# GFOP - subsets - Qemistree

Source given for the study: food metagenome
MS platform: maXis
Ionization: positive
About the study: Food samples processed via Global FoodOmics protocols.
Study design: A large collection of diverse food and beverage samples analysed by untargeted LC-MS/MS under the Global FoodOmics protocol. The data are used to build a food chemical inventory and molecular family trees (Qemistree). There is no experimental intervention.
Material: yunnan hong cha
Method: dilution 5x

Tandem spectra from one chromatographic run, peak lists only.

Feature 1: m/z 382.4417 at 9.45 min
mz,intensity
158.1900,4
184.0724,4
214.2496,5
382.4400,100

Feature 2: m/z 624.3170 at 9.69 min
mz,intensity
460.2259,2
461.2329,2
533.2561,2
561.2870,23
562.2902,10
563.2932,2
593.2778,4
594.2813,2
621.3085,100
622.0282,5
622.3115,53
624.3181,1

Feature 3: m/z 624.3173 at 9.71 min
mz,intensity
459.2182,1
460.2253,2
461.2327,3
462.2375,1
505.2240,1
533.2555,2
540.0062,1
561.2869,28
562.2897,12
563.2931,2
575.2662,1
589.2823,1
593.2776,4
594.2808,2
621.3079,100
622.0288,15
622.3110,50
624.3175,1

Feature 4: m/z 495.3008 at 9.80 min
mz,intensity
494.5644,100
495.2980,37
495.5693,43

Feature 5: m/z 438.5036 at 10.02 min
mz,intensity
85.1014,2
438.5032,100

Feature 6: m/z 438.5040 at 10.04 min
mz,intensity
438.4388,4
438.5048,100

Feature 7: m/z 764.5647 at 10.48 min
mz,intensity
184.0740,5
239.2393,1
482.3026,1
764.5650,100

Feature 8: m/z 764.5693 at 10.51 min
mz,intensity
184.0728,30
261.2198,3
262.2533,6
335.2536,3
764.5658,100

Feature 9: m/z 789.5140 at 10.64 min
mz,intensity
184.0746,27
190.9015,3
335.2560,3
337.2770,6
483.2950,2
511.2918,12
512.2878,2
533.2700,11
534.2800,5
613.4789,6
614.4744,3
787.5348,8
789.5114,100

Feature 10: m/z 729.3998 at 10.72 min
mz,intensity
184.0727,4
250.2506,5
262.2536,79
263.2571,14
280.2617,13
460.2291,5
519.2391,4
528.5125,6
533.2571,40
534.2588,18
546.5247,15
547.5333,5
592.2695,46
593.2753,100
594.2788,29
595.2857,4
708.5692,5
729.3998,76

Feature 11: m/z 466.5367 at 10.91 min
mz,intensity
466.5353,100

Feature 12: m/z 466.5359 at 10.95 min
mz,intensity
466.5356,100

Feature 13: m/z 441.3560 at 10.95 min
mz,intensity
438.5048,14
439.5044,5
441.3558,100

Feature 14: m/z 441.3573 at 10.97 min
mz,intensity
438.5043,13
441.3561,100

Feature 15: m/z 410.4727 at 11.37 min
mz,intensity
214.2477,2
242.2815,3
410.4727,100

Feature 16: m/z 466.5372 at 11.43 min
mz,intensity
242.2865,3
466.5349,100

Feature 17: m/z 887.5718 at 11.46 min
mz,intensity
515.2426,3
531.2376,10
548.2422,4
549.2498,9
550.2491,5
559.2330,9
560.2382,3
591.2598,100
592.2629,40
593.2700,7
608.2633,18
609.2716,48
610.2769,18
611.2793,5
869.5561,11
870.5565,7
871.5596,3
887.5686,38

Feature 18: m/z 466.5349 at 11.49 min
mz,intensity
466.5345,100

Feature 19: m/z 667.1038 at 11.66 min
mz,intensity
87.0457,5
651.7768,5
667.1073,100

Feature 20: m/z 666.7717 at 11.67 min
mz,intensity
591.3668,6
651.4313,6
651.7758,11
666.7687,100

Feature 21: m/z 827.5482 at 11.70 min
mz,intensity
262.2546,2
475.2210,2
521.2596,6
547.2404,1
548.2423,20
549.2507,100
550.2521,33
551.2567,8
650.6115,3
668.6208,3
799.5548,3
800.5574,2
827.5482,39

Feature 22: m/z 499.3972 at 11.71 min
mz,intensity
106.0674,4
484.4518,11
496.5702,8
499.3949,100

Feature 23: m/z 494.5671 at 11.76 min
mz,intensity
494.5665,100

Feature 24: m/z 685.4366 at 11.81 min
mz,intensity
685.4363,100

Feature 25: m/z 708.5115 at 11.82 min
mz,intensity
439.2043,11
495.2676,61
496.2073,4
496.2717,25
497.2725,6
551.2542,3
551.3297,78
552.3286,34
553.3416,7
607.3118,5
607.3932,100
608.3956,35
609.3990,14
663.4555,71
664.3782,3
664.4575,44
665.4612,9
705.7991,3

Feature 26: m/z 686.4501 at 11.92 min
mz,intensity
443.2804,3
452.2888,3
475.2891,5
481.3119,4
670.7902,3
671.1192,6
671.7932,4
684.4562,3
686.4513,100

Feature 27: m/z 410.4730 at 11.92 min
mz,intensity
409.2157,5
410.4733,100

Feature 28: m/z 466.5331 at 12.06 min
mz,intensity
158.9656,4
466.5355,100

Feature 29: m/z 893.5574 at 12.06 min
mz,intensity
538.2348,2
539.1202,1
539.2433,100
540.1672,1
540.2449,41
541.2496,8
570.2635,1
583.2318,4
584.2388,1
614.2482,3
615.1705,1
615.2576,30
616.2609,13
617.2540,2
893.5549,43

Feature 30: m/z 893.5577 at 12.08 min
mz,intensity
538.2382,2
539.1431,1
539.2423,100
540.2460,35
541.2455,7
542.2437,1
555.2399,1
570.2582,1
583.2307,3
584.2339,2
614.2544,3
615.2574,28
616.2618,12
617.2614,3
893.5563,37

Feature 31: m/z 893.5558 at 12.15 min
mz,intensity
538.2338,2
539.2420,100
540.2458,36
541.2485,6
542.2377,2
570.2584,1
583.2312,4
584.2344,3
614.2499,4
615.2575,31
616.2615,13
617.2606,3
893.5551,42

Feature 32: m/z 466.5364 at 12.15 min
mz,intensity
466.5352,100

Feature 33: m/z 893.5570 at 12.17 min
mz,intensity
538.2352,2
539.2427,100
540.2453,35
541.2465,7
583.2337,3
584.2367,2
614.2489,4
615.2578,26
616.2610,10
617.2592,2
893.5552,35

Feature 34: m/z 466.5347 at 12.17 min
mz,intensity
466.5367,100

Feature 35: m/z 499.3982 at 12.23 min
mz,intensity
90.9748,4
496.5741,8
499.3976,100

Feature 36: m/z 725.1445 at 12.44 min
mz,intensity
452.2919,7
481.3118,5
685.4381,13
709.4982,6
709.8201,9
725.1459,100

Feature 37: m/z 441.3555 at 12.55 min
mz,intensity
134.9995,3
438.5064,14
439.4989,5
441.3551,100

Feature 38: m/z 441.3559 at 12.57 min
mz,intensity
438.5020,11
439.5128,4
441.3539,100

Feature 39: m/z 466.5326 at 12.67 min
mz,intensity
466.5333,100

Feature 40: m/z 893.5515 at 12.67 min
mz,intensity
539.2430,100
540.2473,33
541.2498,10
542.2352,1
555.2322,2
571.2573,2
583.2342,5
584.2415,2
614.2548,6
615.2562,49
616.2628,20
617.2615,3
893.5559,76

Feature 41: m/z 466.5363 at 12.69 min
mz,intensity
466.5341,100

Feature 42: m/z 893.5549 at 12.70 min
mz,intensity
539.2417,100
540.2459,33
541.2501,10
542.2374,2
583.2332,5
584.2350,3
614.2510,2
615.2598,56
616.2591,23
617.2688,5
893.5535,66

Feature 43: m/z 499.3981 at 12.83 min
mz,intensity
90.9773,4
496.5807,10
499.3960,100
